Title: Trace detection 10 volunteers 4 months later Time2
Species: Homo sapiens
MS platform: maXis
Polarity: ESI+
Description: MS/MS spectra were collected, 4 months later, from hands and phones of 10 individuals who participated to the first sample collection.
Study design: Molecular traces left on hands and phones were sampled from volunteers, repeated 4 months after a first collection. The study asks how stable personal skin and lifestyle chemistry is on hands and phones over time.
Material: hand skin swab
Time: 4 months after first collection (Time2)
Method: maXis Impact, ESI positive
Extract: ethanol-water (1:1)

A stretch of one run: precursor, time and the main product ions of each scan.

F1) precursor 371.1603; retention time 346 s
95.0843; 7 | 116.1069; 7 | 123.1172; 11 | 142.9386; 7 | 144.1093; 7 | 162.1236; 6 | 169.1258; 8 | 184.1384; 6 | 185.0172; 5 | 211.2001; 8 | 227.1823; 8 | 253.2024; 9 | 255.2326; 8 | 268.2616; 23 | 269.2666; 9 | 279.0881; 7 | 279.2577; 6 | 292.6854; 9 | 315.2495; 8 | 325.2213; 6 | 327.2055; 6 | 328.1972; 24 | 329.2039; 8 | 345.2018; 8 | 347.2200; 7 | 348.1960; 8 | 348.6530; 7 | 351.2591; 10 | 351.6994; 11 | 353.2350; 7 | 353.2650; 8 | 355.2278; 7 | 360.6687; 12 | 369.1643; 8 | 369.3034; 7 | 371.1643; 100

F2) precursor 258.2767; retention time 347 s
97.0624; 3 | 97.0997; 4 | 105.0620; 3 | 118.0386; 4 | 127.0727; 4 | 143.8515; 4 | 170.1550; 4 | 183.0813; 4 | 187.1838; 3 | 203.2077; 4 | 217.1153; 4 | 217.1622; 2 | 239.1829; 4 | 240.2722; 14 | 241.2063; 3 | 242.2769; 5 | 242.9155; 2 | 247.0992; 6 | 253.8902; 1 | 258.2784; 100

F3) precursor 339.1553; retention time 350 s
95.0835; 5 | 106.0823; 4 | 112.0681; 5 | 142.9381; 17 | 142.9648; 4 | 145.0498; 2 | 153.1292; 4 | 188.1352; 4 | 218.1869; 3 | 231.2076; 4 | 233.0755; 2 | 242.1405; 2 | 254.2073; 4 | 263.1117; 2 | 272.1529; 5 | 277.2094; 3 | 282.2088; 4 | 285.1351; 3 | 294.0728; 4 | 299.1594; 3 | 300.1653; 2 | 321.2462; 4 | 324.3174; 4 | 334.6709; 3 | 337.0962; 9 | 337.1951; 3 | 337.2240; 8 | 339.1569; 100

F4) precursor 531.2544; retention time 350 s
85.0382; 3 | 98.9836; 8 | 113.1303; 3 | 127.1085; 3 | 164.0068; 3 | 193.0644; 3 | 209.0767; 3 | 227.1103; 3 | 239.0834; 5 | 261.1429; 3 | 265.0953; 3 | 265.1419; 3 | 265.1643; 3 | 267.1568; 4 | 268.1751; 3 | 272.2153; 3 | 289.1581; 5 | 372.2542; 4 | 374.2112; 3 | 411.3075; 5 | 412.3245; 3 | 415.2812; 3 | 419.1757; 4 | 424.1820; 4 | 427.2976; 6 | 428.3088; 4 | 451.3045; 4 | 451.3708; 9 | 452.2461; 3 | 452.3613; 4 | 453.3175; 3 | 487.2283; 4 | 511.3393; 3 | 529.3250; 4 | 529.3370; 6 | 531.2579; 100

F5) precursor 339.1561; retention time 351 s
108.9986; 4 | 135.1110; 4 | 142.9392; 34 | 144.9348; 5 | 153.1169; 4 | 160.9424; 5 | 160.9701; 5 | 216.1749; 5 | 217.0742; 5 | 246.2052; 5 | 247.1179; 6 | 248.1201; 5 | 281.2735; 4 | 291.2062; 5 | 297.1984; 8 | 298.2067; 4 | 318.6900; 5 | 323.2719; 2 | 337.1072; 5 | 337.2079; 4 | 337.2234; 5 | 337.2335; 6 | 337.2829; 5 | 339.1587; 100

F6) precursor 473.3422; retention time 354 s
90.9973; 10 | 93.0669; 9 | 95.0861; 9 | 115.9696; 9 | 143.0812; 10 | 157.9865; 9 | 185.1089; 9 | 208.1335; 9 | 229.9289; 10 | 233.8506; 8 | 239.0931; 8 | 245.1316; 8 | 249.1143; 10 | 269.1664; 12 | 271.0930; 9 | 273.1317; 10 | 289.1478; 9 | 332.2136; 10 | 351.1544; 18 | 353.3130; 9 | 355.2323; 9 | 358.1552; 9 | 369.1956; 10 | 392.1811; 8 | 403.1665; 8 | 405.1390; 8 | 409.1108; 10 | 410.1455; 9 | 426.2090; 11 | 428.1830; 13 | 431.1823; 9 | 432.2946; 11 | 452.2368; 12 | 462.2503; 8 | 471.2657; 9 | 473.3448; 100

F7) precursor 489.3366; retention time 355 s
89.0579; 3 | 97.0721; 4 | 133.0876; 6 | 169.2007; 3 | 191.1636; 4 | 228.2001; 4 | 258.2561; 5 | 268.1576; 3 | 296.2848; 4 | 312.1542; 3 | 313.0057; 4 | 313.6786; 4 | 319.2868; 3 | 331.6844; 3 | 337.1729; 3 | 365.1437; 5 | 383.1483; 6 | 401.1664; 8 | 406.1614; 4 | 407.2665; 5 | 407.3338; 26 | 408.3387; 12 | 419.1762; 8 | 420.1766; 5 | 424.1828; 5 | 425.1841; 4 | 427.7181; 4 | 437.1499; 3 | 437.1885; 5 | 442.1925; 12 | 451.2093; 3 | 478.7581; 3 | 487.2288; 44 | 487.3393; 5 | 487.3796; 5 | 489.3375; 100

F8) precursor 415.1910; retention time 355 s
136.9169; 27 | 150.1227; 16 | 154.9324; 39 | 156.9277; 13 | 163.1539; 19 | 172.9456; 25 | 191.1911; 15 | 199.0190; 13 | 255.1553; 15 | 271.1984; 14 | 290.8595; 16 | 308.8751; 22 | 319.2512; 15 | 333.1416; 30 | 334.3065; 15 | 351.1481; 44 | 352.1577; 28 | 355.2499; 14 | 369.1601; 100 | 370.1695; 25 | 370.2406; 16 | 371.1939; 22 | 371.2983; 15 | 373.1221; 14 | 374.1608; 13 | 387.1674; 35 | 387.2049; 14 | 388.1732; 15 | 389.1760; 13 | 392.1725; 36 | 405.1753; 13 | 410.1833; 14 | 413.1874; 15 | 413.2500; 23 | 413.3100; 14 | 413.3439; 16

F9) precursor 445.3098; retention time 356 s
89.0581; 9 | 126.9762; 4 | 133.0874; 6 | 142.9410; 4 | 165.0841; 4 | 176.9777; 5 | 195.1249; 4 | 198.0965; 4 | 201.0035; 3 | 220.9738; 4 | 227.1973; 4 | 240.9806; 4 | 254.2359; 3 | 269.2125; 4 | 275.2050; 4 | 319.1977; 4 | 326.2018; 4 | 327.2271; 4 | 334.0959; 5 | 363.2472; 5 | 363.3096; 20 | 364.3117; 7 | 365.1439; 5 | 368.2676; 4 | 379.1438; 4 | 383.1426; 5 | 392.1857; 4 | 393.1480; 4 | 401.1663; 5 | 410.1907; 6 | 419.1812; 4 | 427.3224; 4 | 437.1860; 5 | 443.1954; 28 | 443.2539; 8 | 445.3148; 100

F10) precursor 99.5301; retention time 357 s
79.0187; 76 | 88.0038; 100 | 88.0214; 85 | 95.0106; 30 | 97.0016; 11

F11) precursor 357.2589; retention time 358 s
97.0976; 4 | 99.1142; 5 | 107.0725; 7 | 111.0799; 6 | 120.9602; 7 | 123.0376; 6 | 142.9385; 5 | 161.0886; 5 | 169.0764; 6 | 175.1468; 6 | 189.1519; 5 | 197.1199; 4 | 211.0697; 5 | 233.0631; 4 | 247.1520; 4 | 253.2211; 4 | 255.2266; 5 | 265.2139; 4 | 269.2449; 10 | 276.1564; 7 | 291.2024; 5 | 296.2915; 17 | 297.2919; 9 | 299.1040; 4 | 299.1900; 5 | 316.1685; 5 | 317.1760; 4 | 317.1991; 5 | 327.3167; 5 | 338.1712; 5 | 344.2554; 4 | 355.1362; 4 | 355.2499; 5 | 355.2937; 7 | 355.3662; 5 | 357.2601; 100

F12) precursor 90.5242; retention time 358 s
79.0151; 62 | 80.2797; 11 | 80.6474; 10 | 81.8170; 11 | 88.0222; 100 | 88.5029; 10 | 90.5233; 25

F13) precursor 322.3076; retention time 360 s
107.0808; 8 | 109.0982; 5 | 159.1168; 5 | 189.0370; 6 | 191.0618; 7 | 201.0485; 8 | 241.1008; 8 | 242.1372; 3 | 258.1922; 10 | 261.1298; 9 | 263.0856; 7 | 263.1243; 6 | 265.2529; 6 | 276.2391; 7 | 293.1722; 7 | 311.2687; 9 | 312.1823; 8 | 320.1444; 11 | 320.2227; 4 | 322.3105; 100

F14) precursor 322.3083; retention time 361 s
125.0726; 33 | 125.0948; 43 | 148.0469; 38 | 151.1114; 19 | 201.1982; 36 | 215.0584; 22 | 233.0694; 20 | 245.2317; 35 | 251.0597; 27 | 255.8695; 15 | 262.0828; 24 | 263.1342; 41 | 276.1500; 31 | 279.1744; 30 | 281.1699; 18 | 283.1791; 41 | 318.6543; 18 | 320.1909; 23 | 320.2300; 29 | 322.3073; 100

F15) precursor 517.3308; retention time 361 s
100.1194; 6 | 114.0977; 5 | 133.0920; 6 | 207.0556; 7 | 210.1369; 6 | 221.1365; 7 | 231.1016; 9 | 300.1170; 5 | 311.6939; 6 | 315.1574; 5 | 315.2069; 5 | 323.1857; 5 | 328.1637; 6 | 360.1736; 6 | 371.2717; 5 | 383.2430; 6 | 387.1843; 7 | 392.1855; 5 | 400.7171; 5 | 400.7928; 5 | 447.1350; 5 | 447.3707; 11 | 452.1598; 7 | 453.8853; 6 | 473.2786; 6 | 473.3262; 8 | 492.7417; 5 | 499.3017; 11 | 510.7647; 7 | 513.5031; 5 | 515.2816; 11 | 515.3309; 11 | 515.3461; 6 | 515.3646; 10 | 515.6228; 6 | 517.3315; 100

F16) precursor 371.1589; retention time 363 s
111.0820; 24 | 115.0392; 25 | 136.9260; 22 | 154.9260; 30 | 163.0105; 29 | 172.1205; 25 | 172.9465; 24 | 199.0387; 20 | 208.9643; 26 | 211.2057; 18 | 227.0591; 23 | 228.1220; 30 | 254.2388; 16 | 262.1407; 29 | 268.2631; 100 | 269.2727; 25 | 277.0965; 17 | 279.1976; 24 | 282.2821; 24 | 283.2861; 18 | 293.1279; 16 | 296.2883; 21 | 297.2963; 21 | 317.2985; 17 | 324.3172; 29 | 328.1996; 56 | 329.1998; 24 | 333.2086; 21 | 346.2117; 28 | 347.2336; 33 | 351.1441; 21 | 352.3563; 26 | 353.1824; 23 | 354.2791; 34 | 368.8442; 30 | 369.1743; 20

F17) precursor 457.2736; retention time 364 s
89.0636; 3 | 95.0861; 3 | 136.9194; 12 | 143.1027; 3 | 154.9296; 5 | 171.0957; 3 | 172.9457; 3 | 227.0500; 3 | 229.1450; 4 | 229.2053; 3 | 294.1714; 3 | 306.2120; 3 | 313.1605; 3 | 314.1651; 3 | 318.1887; 3 | 333.1378; 3 | 351.1535; 7 | 358.2420; 4 | 358.7695; 3 | 369.1612; 21 | 370.1666; 7 | 372.1615; 3 | 374.1731; 3 | 384.4124; 3 | 387.1718; 4 | 392.1772; 18 | 393.1834; 7 | 394.1798; 5 | 397.2701; 3 | 410.1896; 3 | 410.6538; 3 | 430.1807; 3 | 432.2327; 3 | 437.3162; 3 | 454.3471; 3 | 457.2750; 100

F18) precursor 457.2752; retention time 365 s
93.0671; 6 | 98.0748; 6 | 111.0800; 5 | 135.0809; 6 | 136.9225; 5 | 146.0582; 6 | 154.9302; 6 | 216.1192; 6 | 241.1845; 6 | 248.0040; 6 | 249.0707; 6 | 249.1933; 6 | 259.1277; 7 | 269.1968; 6 | 275.0729; 6 | 283.1490; 7 | 333.1381; 7 | 351.1489; 21 | 352.1470; 8 | 358.1935; 5 | 369.1006; 6 | 369.1602; 38 | 370.1598; 5 | 370.1911; 6 | 374.1534; 5 | 375.2167; 6 | 377.2627; 7 | 392.1827; 17 | 392.3985; 7 | 393.1807; 8 | 410.1815; 6 | 411.2111; 6 | 440.2725; 5 | 443.3472; 6 | 455.3290; 9 | 457.2763; 100

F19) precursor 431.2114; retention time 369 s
107.0851; 7 | 118.0948; 6 | 131.0725; 6 | 133.0233; 7 | 153.0406; 8 | 181.0485; 7 | 188.0999; 6 | 189.1221; 8 | 192.8876; 6 | 194.9190; 8 | 227.2036; 15 | 241.1414; 6 | 245.1291; 6 | 275.1299; 7 | 307.1641; 8 | 310.0730; 7 | 319.2837; 8 | 322.1458; 6 | 333.1364; 11 | 347.1460; 7 | 351.2033; 7 | 353.0969; 6 | 363.1412; 7 | 365.1313; 6 | 380.2434; 6 | 381.2395; 7 | 392.1781; 10 | 395.2939; 7 | 399.2329; 7 | 426.2383; 7 | 428.1799; 6 | 428.7072; 7 | 429.2578; 27 | 429.3198; 14 | 429.3965; 6 | 431.2150; 100

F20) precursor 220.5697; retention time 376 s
75.9858; 19 | 105.0318; 91 | 105.0557; 22 | 160.9893; 37 | 163.0701; 22 | 163.0929; 20 | 178.9682; 17 | 178.9994; 14 | 191.0481; 11 | 193.2164; 12 | 194.0250; 17 | 194.0888; 23 | 197.0075; 54 | 200.1043; 15 | 203.1479; 26 | 204.1334; 18 | 205.0187; 13 | 207.0469; 11 | 209.0634; 100 | 210.0648; 19 | 210.9512; 14 | 215.0221; 29 | 218.0719; 21 | 219.0342; 19

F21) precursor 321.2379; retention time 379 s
97.0957; 7 | 98.0078; 10 | 111.1178; 4 | 125.1305; 2 | 153.1685; 11 | 158.0418; 6 | 163.0625; 11 | 169.1594; 8 | 173.0723; 8 | 179.0029; 7 | 179.1467; 10 | 211.0670; 7 | 221.2046; 9 | 229.0640; 3 | 233.0633; 6 | 245.2317; 10 | 270.0197; 9 | 281.1198; 2 | 281.2500; 7 | 283.2361; 2 | 288.1507; 9 | 301.1695; 12 | 302.1581; 7 | 303.2385; 13 | 305.2762; 8 | 306.1392; 7 | 309.1552; 7 | 319.0772; 9 | 319.2188; 14 | 319.2799; 9 | 319.3866; 3 | 321.2390; 100

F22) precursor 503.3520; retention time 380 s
89.0580; 3 | 102.0624; 4 | 102.0904; 4 | 155.1106; 3 | 167.1052; 3 | 195.9426; 3 | 200.1437; 3 | 222.2240; 3 | 245.1426; 3 | 248.1356; 3 | 249.1806; 4 | 259.1302; 3 | 283.2640; 11 | 285.2122; 3 | 307.3103; 3 | 317.1993; 3 | 318.6862; 3 | 321.2494; 3 | 324.2026; 3 | 327.1801; 3 | 365.1447; 6 | 369.1693; 3 | 370.1680; 3 | 415.1801; 3 | 433.1905; 4 | 442.2206; 3 | 467.3095; 3 | 482.0299; 3 | 482.7862; 4 | 483.3273; 3 | 500.2895; 3 | 500.3580; 3 | 501.2607; 4 | 501.3204; 4 | 501.7973; 6 | 503.3542; 100

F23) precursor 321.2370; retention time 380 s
97.0937; 11 | 107.0809; 8 | 109.0671; 11 | 119.0678; 10 | 153.1291; 9 | 176.9769; 10 | 179.0374; 10 | 196.2018; 6 | 205.1042; 11 | 218.0134; 7 | 241.1102; 10 | 253.1263; 8 | 259.1077; 8 | 263.2403; 11 | 264.0874; 9 | 272.1396; 8 | 278.1611; 9 | 279.1013; 6 | 281.2427; 9 | 293.1417; 11 | 297.0288; 9 | 297.0946; 10 | 298.1309; 7 | 305.2484; 10 | 315.1044; 9 | 318.3452; 4 | 319.1919; 10 | 319.2330; 10 | 319.2621; 9 | 321.2378; 100

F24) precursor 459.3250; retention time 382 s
85.0987; 24 | 99.0766; 29 | 101.0575; 27 | 118.0104; 32 | 133.0805; 32 | 139.1145; 25 | 145.1121; 25 | 157.1024; 29 | 163.1082; 26 | 177.0696; 27 | 193.0560; 36 | 203.1848; 25 | 235.1217; 27 | 242.0165; 26 | 249.1775; 26 | 250.1209; 41 | 265.1914; 39 | 269.1732; 31 | 271.1949; 25 | 271.2244; 26 | 299.2005; 30 | 357.2824; 24 | 375.9610; 24 | 414.3366; 28 | 416.7058; 31 | 421.2480; 28 | 424.2105; 32 | 425.2400; 23 | 433.1807; 24 | 439.2374; 27 | 447.7328; 28 | 457.2190; 100 | 457.3276; 67

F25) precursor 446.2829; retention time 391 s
89.0599; 3 | 91.0752; 3 | 101.0555; 3 | 102.0322; 3 | 111.0443; 3 | 126.0565; 3 | 133.0897; 4 | 134.0880; 3 | 199.0247; 3 | 200.0958; 2 | 265.1654; 3 | 300.2997; 4 | 301.2730; 3 | 303.2210; 3 | 341.2032; 3 | 366.1850; 2 | 369.0890; 3 | 370.1756; 3 | 376.2427; 3 | 400.3506; 2 | 402.2484; 4 | 406.1816; 3 | 409.3042; 3 | 435.7780; 3 | 437.1792; 3 | 443.3228; 3 | 443.7815; 3 | 444.3344; 7 | 446.2852; 100

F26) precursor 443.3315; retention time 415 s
121.1050; 1 | 133.0876; 1 | 136.1193; 1 | 149.1315; 1 | 158.0019; 1 | 163.1110; 1 | 166.0933; 1 | 172.9390; 1 | 179.1282; 1 | 182.0810; 1 | 188.1054; 1 | 195.0663; 1 | 199.1682; 1 | 205.1928; 1 | 215.1813; 2 | 227.1615; 1 | 255.1476; 1 | 315.0887; 1 | 364.1774; 1 | 377.3133; 1 | 379.1847; 1 | 379.2720; 1 | 380.1717; 1 | 397.1907; 2 | 405.2802; 1 | 407.3141; 1 | 409.2733; 3 | 409.7636; 1 | 421.0320; 1 | 423.7644; 1 | 427.3033; 1 | 441.2858; 2 | 441.5309; 1 | 443.3356; 100

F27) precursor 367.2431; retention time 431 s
128.1044; 5 | 132.0950; 5 | 144.9322; 5 | 158.9961; 5 | 166.9739; 5 | 171.9821; 6 | 173.0093; 5 | 175.0015; 5 | 176.8154; 5 | 185.0115; 7 | 186.0036; 6 | 189.0534; 4 | 193.0117; 7 | 276.2821; 5 | 277.2555; 6 | 284.1409; 6 | 285.1684; 5 | 286.1877; 5 | 293.2131; 4 | 301.1762; 6 | 304.1886; 4 | 321.1529; 4 | 321.1779; 7 | 322.1631; 7 | 324.1738; 5 | 333.2375; 5 | 339.7872; 4 | 343.1670; 6 | 344.1336; 5 | 344.1656; 6 | 347.2604; 5 | 350.3492; 4 | 357.7601; 5 | 365.2257; 13 | 365.2664; 18 | 367.2461; 100

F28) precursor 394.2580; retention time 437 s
81.0716; 8 | 113.0053; 8 | 139.1121; 11 | 151.0917; 7 | 168.1099; 10 | 173.1376; 10 | 195.1271; 8 | 219.1666; 8 | 229.1571; 10 | 267.1636; 7 | 303.1758; 7 | 304.1781; 7 | 311.1879; 6 | 313.2521; 7 | 314.1757; 8 | 319.1196; 8 | 329.1917; 7 | 347.1528; 10 | 353.1710; 7 | 353.2367; 7 | 353.2616; 8 | 353.2907; 7 | 354.1703; 7 | 355.2874; 7 | 371.1601; 7 | 374.2685; 8 | 377.3241; 8 | 391.7578; 10 | 392.2496; 10 | 392.3170; 6 | 394.2617; 100

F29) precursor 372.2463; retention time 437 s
90.9821; 8 | 97.0681; 10 | 103.9793; 5 | 106.0447; 7 | 109.0296; 8 | 129.0567; 9 | 130.9105; 7 | 135.0021; 9 | 179.1705; 6 | 187.0719; 6 | 188.0749; 9 | 195.0103; 9 | 199.1228; 8 | 205.0128; 6 | 217.0789; 16 | 219.1784; 7 | 246.0705; 11 | 251.1541; 8 | 255.1249; 6 | 263.2373; 6 | 268.2562; 8 | 269.2692; 6 | 270.2222; 8 | 274.1689; 6 | 291.2737; 12 | 303.2243; 8 | 308.1654; 6 | 333.1576; 9 | 339.3030; 8 | 354.1815; 8 | 366.2038; 9 | 369.7554; 9 | 370.2944; 9 | 370.3937; 7 | 372.2482; 100

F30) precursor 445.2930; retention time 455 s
90.9756; 2 | 137.1241; 3 | 164.0985; 3 | 191.1472; 3 | 231.2076; 3 | 233.2305; 3 | 243.1591; 3 | 271.2114; 2 | 308.1832; 3 | 323.3146; 3 | 347.1902; 3 | 353.2649; 3 | 355.1902; 2 | 361.2055; 2 | 379.9308; 3 | 402.2645; 3 | 403.3070; 3 | 404.2428; 2 | 404.3068; 3 | 406.2259; 4 | 425.3633; 3 | 427.3378; 6 | 429.2799; 2 | 429.3252; 3 | 430.4765; 3 | 442.7885; 3 | 443.2425; 3 | 443.2743; 3 | 443.3288; 12 | 443.5190; 2 | 445.2937; 100

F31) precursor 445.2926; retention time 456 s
90.9728; 4 | 101.0636; 5 | 131.0542; 5 | 143.0696; 6 | 155.1058; 8 | 159.0191; 4 | 161.1318; 7 | 162.1287; 4 | 163.1490; 5 | 177.0989; 6 | 188.0780; 5 | 226.9544; 3 | 229.1996; 3 | 256.0925; 4 | 285.2360; 3 | 307.6839; 3 | 311.3007; 4 | 322.1742; 5 | 379.2485; 4 | 379.3105; 5 | 383.2939; 4 | 384.1945; 4 | 384.2491; 3 | 388.2897; 5 | 393.2112; 4 | 399.3004; 5 | 403.2152; 4 | 407.3500; 3 | 422.1760; 4 | 425.7945; 4 | 426.4026; 4 | 428.2869; 4 | 443.2217; 4 | 443.3336; 26 | 445.2938; 100

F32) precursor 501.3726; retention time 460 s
142.9339; 2 | 160.1203; 2 | 187.0640; 2 | 201.0149; 1 | 208.1023; 1 | 227.1344; 1 | 237.2476; 2 | 249.1525; 2 | 313.1118; 1 | 313.2157; 2 | 320.8824; 1 | 327.2452; 2 | 341.2603; 2 | 367.1915; 1 | 395.3136; 2 | 403.7350; 3 | 409.3006; 2 | 459.5339; 2 | 461.3061; 1 | 464.2971; 2 | 467.3013; 2 | 482.3813; 2 | 485.3393; 2 | 496.6995; 2 | 498.3699; 2 | 498.8219; 2 | 498.9286; 2 | 499.2019; 2 | 499.2686; 38 | 499.3474; 2 | 501.3768; 100

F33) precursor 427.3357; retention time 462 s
90.9784; 2 | 95.0920; 2 | 101.0955; 2 | 111.0296; 4 | 117.0825; 2 | 119.1199; 3 | 125.1327; 2 | 135.1179; 2 | 153.0897; 3 | 161.1316; 2 | 177.1649; 2 | 197.1256; 2 | 198.9629; 2 | 212.9941; 3 | 217.0447; 2 | 234.1614; 2 | 248.1293; 3 | 288.9214; 3 | 293.1314; 2 | 299.2531; 2 | 311.2232; 2 | 318.2777; 2 | 322.2883; 2 | 324.3278; 2 | 326.2648; 2 | 327.2125; 2 | 329.7483; 3 | 343.1302; 2 | 345.2385; 3 | 355.3364; 2 | 368.4164; 2 | 374.2341; 2 | 382.3396; 3 | 384.2878; 2 | 425.2898; 26 | 427.3383; 100

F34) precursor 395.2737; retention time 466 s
140.0833; 3 | 142.9766; 3 | 171.1922; 3 | 185.0062; 4 | 193.1915; 3 | 195.1355; 4 | 197.1980; 7 | 201.1445; 2 | 216.2049; 4 | 217.0417; 3 | 220.1343; 3 | 226.9512; 3 | 233.2273; 4 | 251.1574; 3 | 306.3132; 2 | 307.2754; 4 | 319.2940; 2 | 325.2067; 2 | 339.1383; 3 | 343.2372; 3 | 349.2438; 3 | 351.3372; 3 | 353.2797; 2 | 367.2025; 3 | 378.3379; 4 | 380.3807; 3 | 388.7169; 3 | 393.2057; 12 | 393.2942; 3 | 393.3302; 3 | 395.2778; 100

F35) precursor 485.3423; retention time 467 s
89.0543; 4 | 113.1282; 4 | 131.0883; 3 | 163.0853; 4 | 167.0871; 4 | 176.9769; 3 | 189.1574; 3 | 191.1086; 5 | 191.1444; 3 | 199.1482; 3 | 200.1493; 3 | 203.1734; 3 | 224.2012; 5 | 231.1239; 6 | 247.2365; 5 | 287.1447; 3 | 289.0465; 4 | 296.2129; 3 | 311.1775; 3 | 313.2767; 11 | 329.1955; 3 | 375.2473; 3 | 425.3519; 3 | 427.3551; 3 | 429.2219; 4 | 438.3672; 3 | 442.3251; 3 | 460.0498; 4 | 465.3883; 3 | 467.3884; 3 | 469.3563; 9 | 470.3690; 3 | 472.2917; 3 | 473.7981; 3 | 482.3069; 3 | 485.3452; 100

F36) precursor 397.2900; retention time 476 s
86.0949; 6 | 90.9756; 6 | 95.0824; 6 | 97.0633; 6 | 113.0626; 8 | 115.0777; 7 | 116.9706; 6 | 117.0933; 7 | 129.0930; 5 | 132.1249; 7 | 135.1202; 7 | 139.0676; 7 | 143.0678; 26 | 144.0806; 6 | 154.1282; 7 | 161.1328; 6 | 190.0098; 5 | 193.0256; 6 | 201.1438; 5 | 208.1740; 5 | 320.1161; 5 | 327.2253; 12 | 328.2372; 10 | 328.2827; 5 | 337.1658; 5 | 339.1934; 5 | 350.3532; 7 | 354.2755; 5 | 366.2537; 4 | 372.2502; 5 | 381.3081; 6 | 381.3441; 6 | 395.2125; 5 | 395.2811; 17 | 395.3251; 5 | 397.2925; 100

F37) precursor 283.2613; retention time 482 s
86.1060; 32 | 88.0766; 40 | 93.0718; 29 | 95.0860; 33 | 97.0648; 50 | 97.1020; 50 | 100.0795; 32 | 102.0925; 31 | 111.1151; 42 | 113.1282; 32 | 121.0983; 42 | 125.0980; 33 | 125.1305; 35 | 129.0907; 42 | 135.1152; 81 | 136.1206; 49 | 139.1124; 33 | 143.1099; 30 | 149.1322; 98 | 153.1236; 71 | 157.1173; 58 | 167.1403; 49 | 171.1376; 31 | 177.1652; 30 | 181.1598; 73 | 185.1554; 45 | 195.1728; 35 | 199.1713; 58 | 200.1634; 31 | 205.2055; 29 | 227.1956; 29 | 247.2414; 100 | 256.7297; 33 | 265.2547; 51 | 266.2569; 65 | 283.2589; 88

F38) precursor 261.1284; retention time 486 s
119.9535; 8 | 176.9824; 5 | 221.0183; 11 | 222.1758; 8 | 261.1304; 100

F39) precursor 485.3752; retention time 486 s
81.0287; 6 | 117.1257; 10 | 127.0705; 6 | 149.1339; 8 | 157.0876; 7 | 159.1322; 7 | 161.1293; 9 | 173.1560; 7 | 200.0004; 8 | 228.1704; 9 | 315.1860; 6 | 329.1707; 7 | 346.8828; 8 | 347.2573; 5 | 348.3299; 7 | 353.3101; 5 | 370.2336; 7 | 389.2984; 6 | 394.2263; 6 | 414.2520; 5 | 415.1436; 6 | 416.1783; 6 | 421.3179; 7 | 452.7925; 8 | 453.3051; 8 | 467.3144; 6 | 467.3531; 6 | 469.2912; 6 | 481.2661; 10 | 482.3145; 7 | 482.3702; 5 | 483.2591; 8 | 483.3023; 10 | 483.3589; 13 | 483.4385; 5 | 485.3784; 100

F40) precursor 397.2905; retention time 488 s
93.0826; 6 | 117.0677; 8 | 135.0025; 6 | 179.1550; 4 | 185.1311; 8 | 215.1872; 5 | 253.0856; 6 | 255.2095; 5 | 261.1208; 7 | 296.2924; 4 | 313.1755; 8 | 317.2460; 6 | 327.2234; 11 | 327.2779; 8 | 328.2313; 7 | 330.7000; 8 | 335.3124; 5 | 353.3178; 5 | 354.3248; 7 | 360.2346; 9 | 372.0281; 8 | 374.2849; 8 | 380.3504; 7 | 381.3564; 6 | 390.7568; 4 | 393.9698; 5 | 394.0330; 4 | 395.2208; 5 | 395.2831; 7 | 395.3623; 16 | 395.4485; 6 | 397.2924; 100
